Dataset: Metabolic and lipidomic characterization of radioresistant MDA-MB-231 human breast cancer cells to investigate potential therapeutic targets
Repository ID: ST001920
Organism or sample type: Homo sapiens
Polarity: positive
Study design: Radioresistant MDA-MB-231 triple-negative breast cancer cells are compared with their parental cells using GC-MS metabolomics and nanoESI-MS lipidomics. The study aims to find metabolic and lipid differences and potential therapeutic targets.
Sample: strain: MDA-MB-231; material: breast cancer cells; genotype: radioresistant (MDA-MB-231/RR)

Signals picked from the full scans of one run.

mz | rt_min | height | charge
1168.2 | 0.84 | 1.7e4 | -
827.7 | 0.84 | 1.7e4 | -
794.6 | 0.85 | 1.9e4 | -
702.3 | 0.85 | 1.8e4 | -
836.5 | 0.85 | 1.8e4 | -
608.5 | 0.85 | 3.1e4 | -
576.8 | 0.85 | 2.3e4 | -
808.3 | 0.85 | 2.2e4 | -
752.7 | 0.85 | 2.1e4 | -
562.8 | 0.85 | 2.0e4 | -
1015.4 | 0.85 | 1.9e4 | -
774.6 | 0.85 | 3.1e4 | -
768.5 | 0.85 | 2.9e4 | 1
775.3 | 0.85 | 2.7e4 | 1
718.4 | 0.85 | 2.2e4 | -
776.0 | 0.85 | 1.9e4 | -
796.3 | 0.85 | 1.7e4 | -
615.1 | 0.85 | 2.4e4 | -
607.7 | 0.85 | 2.3e4 | -
504.6 | 0.85 | 2.2e4 | -
825.2 | 0.85 | 2.1e4 | -
742.5 | 0.85 | 1.7e4 | -
784.8 | 0.85 | 3.2e4 | -
610.9 | 0.85 | 2.9e4 | -
783.6 | 0.85 | 2.6e4 | -
592.0 | 0.85 | 2.1e4 | -
680.0 | 0.85 | 2.0e4 | -
1070.1 | 0.85 | 1.8e4 | 1
815.8 | 0.86 | 2.2e4 | -
831.5 | 0.86 | 1.9e4 | -
615.1 | 0.86 | 1.9e4 | -
612.3 | 0.86 | 1.8e4 | -
767.4 | 0.86 | 1.6e4 | -
805.3 | 0.86 | 3.1e4 | -
746.9 | 0.86 | 2.9e4 | -
592.9 | 0.86 | 2.8e4 | -
810.5 | 0.86 | 2.6e4 | -
823.0 | 0.86 | 2.5e4 | 1
805.9 | 0.86 | 2.1e4 | -
795.8 | 0.86 | 2.1e4 | -
772.7 | 0.86 | 2.0e4 | -
795.3 | 0.86 | 1.8e4 | -
829.2 | 0.86 | 1.8e4 | -
904.2 | 0.86 | 1.8e4 | -
986.7 | 0.86 | 1.7e4 | -
521.7 | 0.86 | 1.7e4 | -
595.1 | 0.86 | 3.2e4 | -
592.5 | 0.86 | 2.3e4 | -
704.7 | 0.86 | 2.1e4 | -
790.9 | 0.86 | 1.9e4 | -
625.5 | 0.86 | 1.9e4 | -
640.6 | 0.86 | 1.7e4 | -
795.5 | 0.86 | 1.7e4 | -
783.8 | 0.86 | 1.7e4 | -
985.2 | 0.86 | 2.2e4 | -
811.2 | 0.86 | 2.0e4 | -
585.3 | 0.86 | 1.9e4 | -
896.5 | 0.86 | 1.6e4 | -
532.2 | 0.87 | 2.9e4 | -
578.7 | 0.87 | 2.8e4 | 1
808.5 | 0.87 | 2.6e4 | -
820.5 | 0.87 | 2.4e4 | -
819.7 | 0.87 | 2.9e4 | 1
610.7 | 0.87 | 2.9e4 | -
585.0 | 0.87 | 2.4e4 | -
684.1 | 0.87 | 2.4e4 | -
703.5 | 0.87 | 2.3e4 | -
611.8 | 0.87 | 2.1e4 | -
1038.3 | 0.87 | 1.9e4 | 1
798.9 | 0.87 | 1.9e4 | -
1034.7 | 0.87 | 1.9e4 | -
624.0 | 0.87 | 1.6e4 | -
1036.3 | 0.87 | 2.8e4 | 1
782.2 | 0.87 | 2.2e4 | -
613.1 | 0.87 | 2.2e4 | -
719.5 | 0.87 | 1.8e4 | -
986.4 | 0.87 | 2.5e4 | -
805.1 | 0.87 | 3.0e4 | -
563.1 | 0.87 | 3.0e4 | -
774.8 | 0.87 | 2.6e4 | -
576.4 | 0.87 | 2.3e4 | -
730.5 | 0.87 | 2.2e4 | -
796.4 | 0.87 | 2.2e4 | -
1041.2 | 0.87 | 2.1e4 | -
798.2 | 0.87 | 1.9e4 | -
766.4 | 0.87 | 1.8e4 | -
596.2 | 0.87 | 1.7e4 | -
759.8 | 0.88 | 3.0e4 | -
614.2 | 0.88 | 2.2e4 | -
822.8 | 0.88 | 2.1e4 | -
622.6 | 0.88 | 1.7e4 | -
789.7 | 0.88 | 2.9e4 | -
810.5 | 0.88 | 2.4e4 | -
832.0 | 0.88 | 2.2e4 | -
1037.3 | 0.88 | 1.9e4 | -
706.3 | 0.88 | 1.8e4 | -
821.4 | 0.88 | 1.7e4 | -
684.9 | 0.88 | 1.8e4 | -
610.8 | 0.88 | 3.1e4 | -
532.1 | 0.88 | 3.1e4 | -
792.3 | 0.88 | 1.7e4 | 1
799.9 | 0.88 | 3.0e4 | -
987.4 | 0.88 | 2.2e4 | -
824.9 | 0.88 | 1.9e4 | -
824.3 | 0.88 | 1.8e4 | -
744.4 | 0.89 | 2.6e4 | -
687.2 | 0.89 | 1.9e4 | -
770.6 | 0.89 | 1.7e4 | -
797.8 | 0.89 | 1.6e4 | -
816.4 | 0.89 | 2.9e4 | -
733.8 | 0.89 | 2.3e4 | -
1033.9 | 0.89 | 1.7e4 | -
1099.3 | 0.89 | 1.7e4 | 1
1038.4 | 0.89 | 1.6e4 | -
985.3 | 0.89 | 2.4e4 | -
834.8 | 0.89 | 2.3e4 | -
623.3 | 0.89 | 2.3e4 | -
611.9 | 0.89 | 2.2e4 | -
825.4 | 0.89 | 1.7e4 | -
608.4 | 0.89 | 2.9e4 | -
718.7 | 0.89 | 2.4e4 | -
612.0 | 0.89 | 2.2e4 | -
796.1 | 0.89 | 2.1e4 | 1
625.1 | 0.89 | 2.0e4 | -
577.0 | 0.89 | 1.8e4 | -
791.0 | 0.89 | 1.7e4 | -
810.5 | 0.90 | 2.5e4 | -
609.6 | 0.90 | 2.3e4 | -
794.1 | 0.90 | 1.7e4 | -
624.4 | 0.90 | 1.7e4 | -
629.0 | 0.90 | 1.6e4 | -
733.5 | 0.90 | 2.8e4 | -
815.4 | 0.90 | 2.7e4 | -
895.4 | 0.90 | 2.4e4 | -
843.2 | 0.90 | 1.9e4 | -
719.5 | 0.90 | 1.8e4 | -
748.0 | 0.90 | 1.7e4 | -
817.6 | 0.90 | 2.5e4 | -
775.3 | 0.90 | 2.2e4 | -
1036.2 | 0.90 | 2.1e4 | -
773.5 | 0.90 | 1.8e4 | -
813.4 | 0.90 | 1.7e4 | -
809.8 | 0.90 | 2.5e4 | -
706.4 | 0.90 | 2.1e4 | -
766.3 | 0.90 | 1.9e4 | -
986.2 | 0.90 | 1.9e4 | -
613.2 | 0.90 | 1.8e4 | -
533.3 | 0.90 | 1.8e4 | -
775.3 | 0.90 | 2.2e4 | -
562.5 | 0.90 | 2.1e4 | -
591.2 | 0.90 | 1.9e4 | -
504.6 | 0.90 | 1.8e4 | -
836.6 | 0.90 | 1.7e4 | -
1019.7 | 0.90 | 1.7e4 | -
785.8 | 0.91 | 3.3e4 | -
814.8 | 0.91 | 3.2e4 | -
594.7 | 0.91 | 2.9e4 | -
609.9 | 0.91 | 2.5e4 | -
748.6 | 0.91 | 2.4e4 | 1
706.7 | 0.91 | 2.2e4 | -
750.4 | 0.91 | 2.1e4 | -
776.9 | 0.91 | 1.9e4 | -
744.6 | 0.91 | 1.9e4 | -
806.2 | 0.91 | 1.9e4 | -
1046.3 | 0.91 | 1.8e4 | -
752.3 | 0.91 | 1.7e4 | -
811.8 | 0.91 | 1.6e4 | -
759.2 | 0.91 | 2.6e4 | -
826.0 | 0.91 | 1.8e4 | -
480.6 | 0.91 | 1.7e4 | -
639.9 | 0.91 | 1.7e4 | -
597.1 | 0.91 | 1.7e4 | -
592.6 | 0.91 | 2.9e4 | -
1040.3 | 0.91 | 2.2e4 | 1
798.4 | 0.91 | 2.2e4 | -
734.0 | 0.91 | 2.2e4 | -
626.8 | 0.91 | 2.1e4 | -
575.8 | 0.91 | 1.8e4 | -
768.5 | 0.91 | 3.1e4 | 1
746.6 | 0.91 | 3.0e4 | 1
1008.9 | 0.91 | 2.6e4 | -
577.6 | 0.91 | 1.8e4 | -
522.9 | 0.91 | 1.7e4 | -
612.8 | 0.91 | 2.3e4 | -
533.2 | 0.91 | 1.8e4 | -
591.8 | 0.91 | 1.8e4 | -
508.6 | 0.92 | 3.0e4 | -
832.9 | 0.92 | 2.9e4 | -
1036.9 | 0.92 | 2.4e4 | -
1042.4 | 0.92 | 1.8e4 | -
593.6 | 0.92 | 1.7e4 | -
904.7 | 0.92 | 1.7e4 | 1
732.2 | 0.92 | 2.9e4 | -
821.1 | 0.92 | 2.2e4 | -
754.5 | 0.92 | 1.8e4 | -
719.6 | 0.92 | 1.7e4 | -
645.1 | 0.92 | 1.6e4 | -
808.8 | 0.92 | 1.6e4 | -
608.9 | 0.92 | 2.9e4 | -
896.1 | 0.92 | 2.6e4 | -
609.3 | 0.92 | 2.5e4 | -
783.7 | 0.92 | 2.2e4 | -
1036.4 | 0.92 | 2.2e4 | -
1168.6 | 0.92 | 2.0e4 | -
753.2 | 0.92 | 1.9e4 | -
522.4 | 0.92 | 1.8e4 | -
836.3 | 0.92 | 1.7e4 | 1
1036.0 | 0.92 | 2.6e4 | -
1155.6 | 0.92 | 1.7e4 | -
721.3 | 0.92 | 2.9e4 | 1
613.3 | 0.92 | 2.0e4 | -
596.8 | 0.92 | 1.7e4 | -
676.1 | 0.92 | 1.7e4 | -
799.7 | 0.93 | 2.9e4 | -
985.4 | 0.93 | 2.6e4 | -
576.0 | 0.93 | 2.0e4 | -
744.6 | 0.93 | 2.0e4 | -
721.7 | 0.93 | 1.8e4 | -
749.5 | 0.93 | 1.7e4 | -
685.1 | 0.93 | 1.7e4 | -
895.5 | 0.93 | 2.7e4 | -
598.0 | 0.93 | 1.7e4 | -
1169.2 | 0.93 | 1.7e4 | -
807.5 | 0.93 | 1.8e4 | -
756.4 | 0.93 | 1.8e4 | -
747.1 | 0.93 | 1.8e4 | -
827.2 | 0.93 | 1.7e4 | -
684.1 | 0.93 | 1.7e4 | -
532.3 | 0.93 | 3.1e4 | -
733.6 | 0.93 | 2.3e4 | -
783.2 | 0.93 | 2.2e4 | -
752.4 | 0.93 | 2.0e4 | -
1038.6 | 0.93 | 1.8e4 | 1
1056.6 | 0.93 | 1.7e4 | -
598.9 | 0.93 | 1.7e4 | -
624.3 | 0.93 | 1.7e4 | -
595.1 | 0.94 | 3.1e4 | -
752.3 | 0.94 | 2.2e4 | -
1026.7 | 0.94 | 1.8e4 | -
523.4 | 0.94 | 1.7e4 | -
1036.0 | 0.94 | 2.0e4 | -
615.0 | 0.94 | 2.0e4 | -
799.6 | 0.94 | 1.9e4 | -
768.5 | 0.94 | 2.7e4 | -
782.4 | 0.94 | 2.3e4 | -
790.2 | 0.94 | 2.2e4 | -
1034.2 | 0.94 | 1.8e4 | -
642.2 | 0.94 | 1.6e4 | -
721.4 | 0.94 | 2.4e4 | -
784.9 | 0.94 | 2.4e4 | -
706.5 | 0.94 | 2.3e4 | -
614.9 | 0.94 | 2.1e4 | -
813.4 | 0.94 | 1.7e4 | -
611.8 | 0.94 | 1.7e4 | -
718.4 | 0.94 | 2.2e4 | -
625.1 | 0.94 | 2.2e4 | -
578.6 | 0.94 | 2.1e4 | -
719.6 | 0.94 | 1.9e4 | -
703.2 | 0.94 | 1.7e4 | -
687.3 | 0.94 | 1.7e4 | -
808.5 | 0.95 | 3.2e4 | -
818.0 | 0.95 | 2.8e4 | -
730.5 | 0.95 | 1.9e4 | -
747.6 | 0.95 | 2.4e4 | -
833.6 | 0.95 | 2.4e4 | -
776.9 | 0.95 | 2.3e4 | -
835.2 | 0.95 | 2.0e4 | -
1020.6 | 0.95 | 1.7e4 | -
798.7 | 0.95 | 2.3e4 | -
778.3 | 0.95 | 1.7e4 | -
734.5 | 0.95 | 2.9e4 | -
610.0 | 0.95 | 2.7e4 | -
782.8 | 0.95 | 2.3e4 | -
703.5 | 0.95 | 2.2e4 | -
744.4 | 0.95 | 2.1e4 | -
795.8 | 0.95 | 1.9e4 | -
504.6 | 0.95 | 1.8e4 | -
607.5 | 0.95 | 1.6e4 | -
820.3 | 0.95 | 2.8e4 | -
805.4 | 0.95 | 2.4e4 | -
631.0 | 0.95 | 1.7e4 | -
895.5 | 0.96 | 2.9e4 | -
610.6 | 0.96 | 2.8e4 | -
832.4 | 0.96 | 2.3e4 | -
810.6 | 0.96 | 2.3e4 | -
812.8 | 0.96 | 1.9e4 | -
626.2 | 0.96 | 1.8e4 | -
797.5 | 0.96 | 1.7e4 | -
733.5 | 0.96 | 3.0e4 | -
591.0 | 0.96 | 1.9e4 | -
1019.7 | 0.96 | 1.9e4 | -
590.8 | 0.96 | 1.9e4 | -
1039.7 | 0.96 | 1.7e4 | -
823.7 | 0.96 | 1.7e4 | -
504.7 | 0.96 | 1.7e4 | -
798.5 | 0.96 | 2.1e4 | -
564.2 | 0.96 | 1.8e4 | -
733.9 | 0.96 | 1.8e4 | -
762.4 | 0.96 | 3.1e4 | -
592.0 | 0.96 | 2.3e4 | -
806.6 | 0.96 | 2.1e4 | 1
577.6 | 0.96 | 1.9e4 | -
1029.5 | 0.96 | 1.8e4 | -
627.3 | 0.96 | 1.7e4 | -
745.3 | 0.96 | 1.7e4 | -
508.6 | 0.96 | 2.4e4 | -
769.3 | 0.96 | 2.2e4 | -
564.2 | 0.96 | 2.1e4 | -
840.0 | 0.96 | 2.1e4 | 1
607.1 | 0.96 | 1.9e4 | -
1061.2 | 0.96 | 1.8e4 | -
1041.1 | 0.96 | 1.8e4 | -
808.4 | 0.97 | 2.3e4 | -
832.4 | 0.97 | 2.3e4 | -
748.7 | 0.97 | 1.8e4 | -
757.7 | 0.97 | 1.8e4 | -
616.9 | 0.97 | 1.8e4 | -
804.8 | 0.97 | 3.1e4 | -
1036.3 | 0.97 | 2.6e4 | -
720.6 | 0.97 | 2.4e4 | -
1008.8 | 0.97 | 2.4e4 | -
629.0 | 0.97 | 1.7e4 | -
642.8 | 0.97 | 1.9e4 | -
598.8 | 0.97 | 1.7e4 | -
613.4 | 0.98 | 1.8e4 | -
686.0 | 0.98 | 1.7e4 | -
732.1 | 0.98 | 3.0e4 | 1
1036.7 | 0.98 | 2.7e4 | -
1169.1 | 0.98 | 1.9e4 | -
639.5 | 0.98 | 1.8e4 | -
625.5 | 0.98 | 1.7e4 | -
778.3 | 0.98 | 1.7e4 | -
789.4 | 0.98 | 2.6e4 | -
1035.2 | 0.98 | 2.4e4 | -
811.8 | 0.98 | 1.7e4 | -
825.1 | 0.98 | 2.5e4 | -
763.0 | 0.98 | 2.0e4 | -
1039.6 | 0.98 | 1.8e4 | -
896.8 | 0.98 | 1.8e4 | -
735.5 | 0.98 | 1.6e4 | -
746.4 | 0.98 | 3.1e4 | -
608.0 | 0.98 | 2.4e4 | -
576.6 | 0.98 | 2.3e4 | -
746.1 | 0.98 | 2.1e4 | 1
1034.2 | 0.98 | 2.0e4 | -
1014.3 | 0.99 | 3.0e4 | -
576.5 | 0.99 | 2.5e4 | -
792.3 | 0.99 | 1.8e4 | -
533.2 | 0.99 | 1.7e4 | -
1039.1 | 0.99 | 1.7e4 | -
828.4 | 0.99 | 1.6e4 | -
734.5 | 0.99 | 2.9e4 | -
910.6 | 0.99 | 2.4e4 | -
823.3 | 0.99 | 2.3e4 | -
783.8 | 0.99 | 2.0e4 | -
595.8 | 0.99 | 2.0e4 | -
806.2 | 0.99 | 1.8e4 | -
792.4 | 0.99 | 1.7e4 | -
585.1 | 0.99 | 2.7e4 | 1
820.9 | 0.99 | 2.2e4 | -
593.1 | 0.99 | 2.1e4 | -
592.1 | 0.99 | 2.1e4 | -
522.8 | 0.99 | 2.0e4 | -
1032.8 | 0.99 | 1.9e4 | -
1042.5 | 0.99 | 1.8e4 | -
777.2 | 0.99 | 1.7e4 | -
532.5 | 0.99 | 3.0e4 | -
762.5 | 0.99 | 2.9e4 | -
613.0 | 0.99 | 2.3e4 | -
1033.6 | 0.99 | 2.0e4 | -
627.1 | 0.99 | 1.9e4 | -
624.1 | 0.99 | 1.7e4 | -
611.2 | 0.99 | 3.1e4 | -
794.4 | 0.99 | 1.9e4 | -
625.2 | 0.99 | 1.9e4 | -
795.1 | 0.99 | 1.7e4 | -
766.2 | 0.99 | 1.7e4 | -
718.8 | 0.99 | 1.7e4 | -
898.4 | 0.99 | 1.6e4 | -
768.4 | 1.00 | 2.9e4 | -
1035.4 | 1.00 | 2.4e4 | -
810.6 | 1.00 | 2.2e4 | -
1169.4 | 1.00 | 2.1e4 | 1
1054.5 | 1.00 | 1.9e4 | -
623.1 | 1.00 | 1.6e4 | -
748.4 | 1.00 | 2.0e4 | -
584.9 | 1.00 | 1.9e4 | -
622.6 | 1.00 | 1.9e4 | -
643.0 | 1.00 | 1.8e4 | -
843.9 | 1.00 | 1.8e4 | -
614.2 | 1.00 | 2.1e4 | -
1168.4 | 1.00 | 2.1e4 | -
764.2 | 1.00 | 1.9e4 | -
811.6 | 1.00 | 1.8e4 | -
780.6 | 1.00 | 1.8e4 | -
822.8 | 1.00 | 2.6e4 | -
609.4 | 1.00 | 2.1e4 | -
614.9 | 1.00 | 2.1e4 | -
730.4 | 1.00 | 1.9e4 | -
835.5 | 1.00 | 1.9e4 | -
